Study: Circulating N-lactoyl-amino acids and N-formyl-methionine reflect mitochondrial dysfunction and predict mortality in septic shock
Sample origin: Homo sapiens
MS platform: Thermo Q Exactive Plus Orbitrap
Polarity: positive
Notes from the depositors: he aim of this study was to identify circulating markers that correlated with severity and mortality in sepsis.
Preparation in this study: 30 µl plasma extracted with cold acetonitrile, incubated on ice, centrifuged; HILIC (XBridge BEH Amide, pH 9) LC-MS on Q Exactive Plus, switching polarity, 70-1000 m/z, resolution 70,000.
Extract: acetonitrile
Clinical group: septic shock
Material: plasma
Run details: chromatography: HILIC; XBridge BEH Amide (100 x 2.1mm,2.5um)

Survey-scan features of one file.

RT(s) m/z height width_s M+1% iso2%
353 251.983 4.2e5 16 - -
353 289.017 3.5e5 6 - -
353 517.990 2.9e5 26 - -
353 186.911 2.7e5 29 - -
353 292.976 2.6e5 18 - -
353 187.080 2.4e5 30 - -
353 518.014 2.0e5 13 - -
353 453.023 1.9e5 5 - -
354 570.012 1.3e6 7 37 -
354 207.014 1.3e6 8 - -
354 847.064 1.3e6 6 27 -
354 789.022 1.2e6 6 - -
354 377.028 1.2e6 6 - -
354 581.992 1.2e6 6 - -
354 540.991 1.2e6 7 - -
354 611.013 1.1e6 6 - -
354 529.010 1.0e6 6 - -
354 622.995 1.0e6 6 - -
354 253.015 9.7e5 7 - -
354 663.995 8.1e5 6 39 -
354 871.026 7.8e5 6 - -
354 652.015 7.7e5 7 - -
354 499.989 7.1e5 7 - -
354 929.068 7.0e5 6 - -
354 769.105 6.4e5 5 - -
354 693.016 6.2e5 7 - -
354 953.029 6.2e5 5 - -
354 541.033 6.0e5 6 - -
354 603.035 5.9e5 6 - -
354 186.984 5.4e5 25 - -
354 705.000 5.0e5 7 - -
354 634.974 4.9e5 7 - -
354 675.976 4.7e5 5 - -
354 488.009 4.7e5 14 - -
354 730.980 4.7e5 6 - -
354 857.022 4.7e5 5 - -
354 123.053 3.6e5 6 - -
354 572.035 3.5e5 5 - -
354 170.056 3.3e5 5 - -
354 880.983 3.2e5 5 - -
354 582.494 3.2e5 5 - -
354 482.992 2.8e5 6 - -
354 554.998 2.8e5 14 - -
354 640.034 2.4e5 6 - -
354 214.056 2.1e5 15 - -
355 459.031 1.0e6 6 - -
355 593.973 7.1e5 6 - -
355 566.974 6.0e5 7 - -
355 775.019 5.9e5 6 - -
355 101.071 5.9e5 6 - -
355 400.989 5.2e5 7 - -
355 511.970 4.7e5 6 - -
355 828.001 4.4e5 5 - -
355 192.037 4.4e5 7 - -
355 171.076 3.9e5 7 - -
355 648.977 3.7e5 6 - -
355 611.515 3.4e5 5 - -
355 812.983 3.3e5 5 - -
355 535.026 3.0e5 6 - -
355 541.493 2.5e5 5 - -
355 652.516 2.3e5 5 - -
355 734.518 2.0e5 6 - -
356 364.047 1.1e6 9 - -
356 128.948 7.0e5 20 - -
356 446.049 5.9e5 8 - -
356 500.991 5.6e5 13 - -
356 268.975 5.2e5 31 - -
356 528.053 4.7e5 8 - -
356 610.055 4.5e5 7 - -
356 798.981 4.4e5 5 - -
356 839.983 3.9e5 5 - -
356 523.950 3.3e5 6 - -
356 269.026 3.0e5 13 - -
356 687.957 2.8e5 7 - -
356 564.953 2.5e5 9 - -
356 769.959 2.4e5 6 - -
357 282.043 1.3e6 10 - -
357 110.071 8.6e5 8 - -
357 337.981 2.7e5 7 - -
357 470.011 2.2e5 6 - -
357 111.055 1.9e5 6 - -
357 186.979 1.8e5 22 - -
357 128.905 1.4e5 8 - -
358 235.027 1.3e6 7 - -
358 109.060 1.2e6 7 - -
358 314.020 9.9e5 6 - -
358 257.009 5.7e5 7 - -
358 340.991 5.6e5 8 - -
358 106.050 5.4e5 7 - -
358 563.039 5.1e5 6 - -
358 481.036 4.8e5 7 - -
358 396.023 4.2e5 5 - -
358 241.154 3.6e5 7 - -
358 304.026 3.1e5 9 - -
358 560.029 2.5e5 5 - -
358 175.006 2.2e5 5 - -
358 152.020 2.0e5 7 - -
358 388.007 1.7e5 10 - -
358 253.974 1.4e5 6 - -
360 399.033 6.9e5 7 - -
360 232.017 5.0e5 7 - -
360 422.994 3.7e5 6 - -
360 281.009 2.7e5 8 - -
360 469.448 2.3e5 8 - -
360 263.137 2.2e5 6 - -
360 587.000 1.9e5 5 - -
360 262.072 1.6e5 7 - -
361 155.043 1.1e6 7 - -
361 133.061 1.1e6 8 - -
361 341.031 9.7e5 7 - -
361 280.092 9.5e5 6 - -
361 259.028 8.6e5 7 - -
361 621.473 5.4e5 20 - -
361 423.033 4.3e5 7 - -
361 296.066 3.4e5 5 - -
361 587.039 2.7e5 6 - -
361 446.995 2.0e5 5 - -
362 250.102 9.2e5 7 - -
362 727.938 4.8e5 18 - -
362 414.108 3.9e5 5 - -
362 365.031 3.8e5 6 - -
362 104.980 3.7e5 13 - -
362 109.026 3.3e5 6 - -
362 505.036 3.2e5 6 - -
362 332.106 2.8e5 6 - -
362 199.006 2.5e5 7 - -
362 78.106 2.0e5 15 - -
362 184.073 1.9e5 5 - -
362 281.994 1.9e5 9 - -
363 261.046 1.1e6 5 - -
363 217.082 1.1e6 5 - -
363 321.017 9.2e5 6 - -
363 239.064 9.0e5 6 - -
363 104.998 7.4e5 23 - -
363 283.027 7.0e5 5 - -
363 104.999 5.3e5 16 - -
363 403.020 4.0e5 7 - -
363 269.045 2.3e5 10 - -
363 639.873 2.3e5 16 - -
363 128.962 2.2e5 18 - -
363 199.990 2.2e5 14 - -
363 260.996 2.1e5 5 - -
363 323.020 2.0e5 5 - -
363 178.009 1.9e5 16 - -
363 633.955 1.9e5 25 - -
363 645.434 1.8e5 17 - -
363 498.970 1.8e5 7 - -
363 187.023 1.7e5 20 - -
364 128.960 3.6e5 33 - -
364 451.906 2.5e5 20 - -
365 192.024 9.3e5 6 - -
365 128.957 8.2e5 33 - -
365 214.006 7.4e5 6 - -
365 148.060 5.0e5 5 - -
365 331.111 4.9e5 5 - -
365 251.952 3.5e5 29 - -
365 261.037 3.0e5 7 - -
365 481.152 2.6e5 8 - -
365 305.085 2.2e5 7 - -
365 83.060 1.6e5 9 - -
367 97.028 1.3e6 7 - -
367 707.221 1.2e6 6 30 -
367 342.139 1.2e6 7 - -
367 289.092 1.1e6 8 - -
367 409.069 9.2e5 8 - -
367 176.103 8.2e5 5 - -
367 575.054 7.9e5 9 - -
367 245.063 7.9e5 9 - -
367 207.024 7.3e5 8 - -
367 635.075 6.5e5 8 - -
367 553.072 5.6e5 10 - -
367 302.070 5.1e5 6 - -
367 159.076 4.9e5 5 - -
367 296.009 4.5e5 5 - -
367 363.089 4.4e5 9 - -
367 384.072 4.1e5 6 - -
367 449.088 3.4e5 7 - -
367 493.051 3.1e5 5 - -
367 531.091 2.7e5 6 - -
367 637.054 2.6e5 6 - -
367 349.048 2.5e5 20 - -
367 91.275 2.4e5 8 - -
367 719.057 1.8e5 6 - -
367 200.975 1.7e5 8 - -
367 548.078 1.3e5 5 - -
368 85.028 1.4e6 8 - -
368 203.053 1.2e6 7 - -
368 491.072 6.6e5 7 - -
368 471.069 5.8e5 7 - -
368 182.115 4.3e5 6 - -
368 573.075 4.0e5 8 - -
368 729.202 3.8e5 6 - -
368 903.066 2.8e5 8 - -
368 463.082 2.5e5 8 - -
368 613.093 2.1e5 6 - -
368 147.003 1.8e5 5 - -
368 269.039 1.5e5 12 - -
369 657.057 6.4e5 8 - -
369 799.080 3.0e5 7 - -
369 881.084 2.5e5 9 - -
369 104.976 2.1e5 21 - -
369 639.013 1.4e5 7 - -
370 633.096 1.4e6 8 23 -
370 715.099 1.1e6 8 14 -
370 611.114 6.5e5 9 - -
370 821.063 5.8e5 7 - -
370 568.992 4.8e5 7 - -
370 739.060 4.7e5 9 - -
370 797.101 4.4e5 10 - -
370 460.924 4.3e5 16 - -
370 185.042 3.7e5 6 - -
370 481.930 3.6e5 30 - -
370 717.078 3.5e5 9 - -
370 75.444 3.4e5 8 - -
370 693.116 3.2e5 8 - -
370 287.074 2.7e5 6 - -
370 415.958 2.5e5 10 - -
370 655.078 2.2e5 8 - -
370 575.412 1.9e5 7 - -
370 434.984 1.3e5 16 - -
371 128.949 8.2e5 26 - -
371 943.924 4.5e5 10 - -
371 105.000 3.5e5 8 - -
371 278.944 3.3e5 31 - -
371 604.432 3.2e5 13 - -
371 542.926 3.0e5 13 - -
371 269.031 2.6e5 12 - -
371 932.444 2.3e5 6 - -
371 520.944 2.1e5 9 - -
371 879.103 2.1e5 6 - -
371 360.946 2.1e5 26 - -
371 268.962 1.9e5 8 - -
371 524.953 1.8e5 22 - -
371 606.955 1.4e5 6 - -
371 123.003 1.3e5 16 - -
372 731.995 1.2e6 6 - -
372 622.950 1.2e6 9 18 -
372 268.979 1.1e6 10 - -
372 468.946 1.1e6 22 - -
372 767.937 9.5e5 7 52 -
372 825.979 9.3e5 8 - -
372 485.986 9.2e5 8 - -
372 599.015 8.9e5 8 - -
372 539.470 8.5e5 9 - -
372 270.977 7.9e5 30 - -
372 660.964 7.6e5 8 - -
372 704.952 7.0e5 8 - -
372 813.999 7.0e5 5 - -
372 931.943 6.4e5 5 - -
372 592.452 6.1e5 7 - -
372 75.444 6.0e5 5 - -
372 510.449 5.3e5 7 - -
372 779.917 5.1e5 8 - -
372 914.903 5.0e5 9 - -
372 797.459 4.5e5 6 60 -
372 861.921 4.4e5 7 - -
372 785.479 4.2e5 5 - -
372 686.435 3.7e5 8 - -
372 810.917 3.3e5 8 - -
372 720.017 3.1e5 6 - -
372 515.047 3.0e5 6 - -
372 891.442 2.9e5 6 147 -
372 582.994 2.8e5 5 - -
372 903.424 2.8e5 6 - -
372 436.012 2.7e5 6 - -
372 442.950 1.9e5 16 - -
372 788.935 1.9e5 10 - -
372 664.996 1.8e5 6 - -
373 527.490 1.4e6 6 - -
373 603.931 1.3e6 9 - -
373 568.491 1.2e6 7 - -
373 685.934 1.2e6 7 - -
373 580.472 1.0e6 6 41 -
373 796.959 1.0e6 7 27 -
373 837.959 8.6e5 7 - -
373 703.476 8.0e5 7 - -
373 609.492 8.0e5 7 46 -
373 498.469 7.6e5 8 - -
373 738.917 7.6e5 8 - -
373 750.896 7.6e5 18 - -
373 832.900 7.5e5 20 - -
373 621.473 7.4e5 7 - -
373 772.997 7.4e5 6 - -
373 681.019 7.1e5 9 - -
373 172.980 7.0e5 31 - -
373 972.945 7.0e5 6 - -
373 662.474 6.9e5 6 56 -
373 744.478 6.6e5 6 - -
373 228.022 6.5e5 31 - -
373 350.984 6.4e5 7 - -
373 697.915 6.2e5 17 - -
373 518.966 6.2e5 30 - -
373 674.455 6.1e5 7 - -
373 849.939 6.0e5 7 - -
373 633.454 6.0e5 8 - -
373 919.963 5.9e5 5 - -
373 960.963 5.8e5 7 - -
373 786.954 5.8e5 9 26 -
373 742.966 5.5e5 8 - -
373 878.961 5.5e5 7 69 -
373 907.982 5.4e5 7 - -
373 551.451 5.3e5 9 34 -
373 867.482 5.0e5 6 - -
373 896.003 5.0e5 5 - -
373 715.457 4.9e5 8 46 -
373 602.922 4.5e5 20 - -
373 78.107 4.3e5 6 - -
373 728.914 4.3e5 20 - -
373 838.461 4.3e5 6 - -
373 855.000 4.2e5 5 - -
373 268.852 4.1e5 16 - -
373 809.440 4.0e5 7 102 -
373 826.480 3.9e5 6 - -
373 955.903 3.1e5 9 - -
373 84.556 3.1e5 5 - -
373 873.901 3.0e5 8 - -
373 169.980 2.7e5 31 - -
373 522.430 2.5e5 21 - -
373 87.218 2.5e5 7 - -
373 645.434 2.3e5 7 - -
373 984.926 2.2e5 7 - -
373 93.667 2.0e5 5 - -
373 926.884 1.8e5 16 - -
373 766.927 1.8e5 15 - -
373 108.249 1.6e5 17 - -
373 868.956 1.4e5 7 - -
373 71.657 1.3e5 13 - -
375 521.928 1.3e6 10 - -
375 668.894 1.0e6 17 - -
375 656.913 8.3e5 7 - -
375 574.910 7.3e5 7 - -
375 902.922 6.7e5 6 - -
375 533.909 6.0e5 21 47 -
375 820.919 5.7e5 6 - -
375 615.911 5.6e5 18 - -
375 646.912 5.0e5 8 - -
375 294.938 4.3e5 21 - -
375 791.898 4.0e5 8 - -
375 684.924 3.9e5 8 - -
375 727.437 3.8e5 6 - -
375 545.889 3.0e5 7 - -
375 481.428 2.9e5 10 - -
375 624.929 2.8e5 8 - -
375 564.909 2.7e5 16 - -
375 212.972 2.7e5 31 - -
375 563.431 2.5e5 7 - -
375 706.932 2.3e5 9 - -
375 803.878 2.1e5 7 - -
375 469.448 2.1e5 5 - -
375 780.419 1.9e5 8 - -
375 698.416 1.9e5 8 - -
375 824.971 1.7e5 8 - -
375 892.918 1.5e5 6 - -
376 104.989 1.1e6 3 - -
376 438.916 8.2e5 21 29 -
376 520.919 7.2e5 17 - -
376 586.891 6.9e5 9 - -
376 422.885 6.5e5 5 - -
376 356.913 5.9e5 6 - -
376 492.907 5.8e5 9 - -
376 627.892 5.1e5 7 - -
376 400.903 3.6e5 6 - -
376 104.980 2.8e5 14 - -
376 482.906 2.6e5 18 - -
376 378.921 2.5e5 18 - -
376 463.886 2.3e5 15 - -
376 266.923 2.0e5 21 - -
376 730.894 1.6e5 8 - -
376 648.890 1.4e5 14 - -
377 122.071 1.3e6 6 - -
377 225.034 6.3e5 5 - -
377 140.068 6.1e5 28 - -
377 340.882 5.9e5 5 - -
377 318.900 5.3e5 5 - -
377 138.066 4.4e5 5 - -
377 296.918 4.1e5 6 - -
377 109.063 2.7e5 5 - -
377 78.956 2.5e5 5 - -
377 219.027 1.5e5 6 - -
378 421.005 1.0e6 6 21 15
378 463.016 6.2e5 4 - -
378 464.996 5.0e5 6 - -
378 486.977 4.5e5 5 26 -
378 192.074 3.3e5 13 - -
378 200.176 2.9e5 6 - -
378 146.118 2.9e5 12 - -
378 360.133 2.7e5 30 - -
378 503.008 2.3e5 4 - -
378 244.079 2.2e5 6 - -
378 545.019 2.0e5 5 - -
378 568.980 1.7e5 4 - -
378 548.977 1.3e5 4 - -
378 370.999 1.2e5 7 - -
378 526.969 1.2e5 4 - -
378 112.087 9.0e4 10 - -
378 354.122 8.0e4 13 - -
379 707.221 1.1e6 5 27 8
379 443.013 4.1e5 6 - -
379 198.085 4.1e5 8 - -
379 263.074 2.5e5 14 - -
